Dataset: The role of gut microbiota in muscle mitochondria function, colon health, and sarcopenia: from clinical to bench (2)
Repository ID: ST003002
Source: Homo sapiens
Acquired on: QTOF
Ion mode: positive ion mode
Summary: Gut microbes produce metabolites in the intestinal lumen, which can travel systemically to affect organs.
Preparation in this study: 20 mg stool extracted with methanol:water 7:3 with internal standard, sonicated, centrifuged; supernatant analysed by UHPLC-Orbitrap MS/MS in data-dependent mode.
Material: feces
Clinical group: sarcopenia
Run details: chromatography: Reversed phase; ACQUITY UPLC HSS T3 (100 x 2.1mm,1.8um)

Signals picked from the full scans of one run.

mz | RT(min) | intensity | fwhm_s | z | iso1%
525.403 | 8.57 | 8.6e3 | 3 | 1 | 26
503.421 | 8.57 | 2.4e4 | 3 | 1 | 23
223.169 | 8.64 | 2.1e4 | 3 | 1 | 10
319.224 | 8.64 | 1.6e3 | 58 | - | -
454.293 | 8.69 | 2.4e3 | 4 | 1 | 23
501.405 | 8.72 | 1.7e3 | 3 | 1 | 27
473.362 | 8.78 | 4.2e3 | 3 | 1 | 26
425.341 | 8.79 | 2.1e3 | 15 | 1 | 29
443.351 | 8.79 | 1.8e3 | 22 | - | -
501.354 | 8.80 | 1.9e3 | 20 | 1 | 37
389.266 | 9.00 | 3.4e3 | 8 | 1 | 24
495.345 | 9.01 | 2.3e4 | 3 | 1 | 24
437.342 | 9.01 | 1.2e4 | 3 | 1 | 27
367.284 | 9.01 | 7.5e3 | 7 | 1 | 21
419.331 | 9.01 | 3.7e3 | 3 | 1 | 27
967.697 | 9.01 | 2.4e3 | 3 | 1 | 48
511.318 | 9.01 | 2.2e3 | 4 | 1 | 30
409.346 | 9.01 | 1.8e3 | 3 | 1 | 32
227.126 | 9.13 | 4.8e3 | 53 | - | -
87.044 | 9.13 | 2.0e3 | 81 | - | -
425.373 | 9.14 | 1.7e3 | 3 | 1 | 33
185.115 | 9.18 | 2.9e3 | 52 | - | -
383.279 | 9.24 | 4.3e3 | 3 | 1 | 21
423.271 | 9.25 | 3.8e3 | 3 | 1 | 23
423.362 | 9.26 | 2.6e3 | 3 | 1 | 28
501.354 | 9.27 | 2.7e3 | 5 | 1 | 33
455.313 | 9.28 | 4.7e3 | 3 | 1 | 30
405.300 | 9.35 | 1.2e4 | 3 | 1 | 20
427.282 | 9.36 | 1.5e4 | 4 | 1 | 18
422.326 | 9.36 | 5.2e3 | 4 | 1 | 27
510.355 | 9.36 | 2.3e3 | 4 | 1 | 26
473.362 | 9.41 | 6.9e3 | 3 | 1 | 26
375.251 | 9.45 | 3.3e3 | 3 | 1 | 26
335.258 | 9.45 | 2.0e3 | 3 | 1 | 25
353.269 | 9.46 | 4.0e3 | 3 | 1 | 27
411.362 | 9.56 | 3.6e3 | 8 | 1 | 33
487.374 | 9.56 | 2.2e3 | 7 | - | -
488.374 | 9.65 | 1.6e3 | 4 | 1 | 30
505.349 | 9.71 | 2.3e3 | 7 | 1 | 26
471.346 | 9.73 | 2.1e3 | 3 | 1 | 32
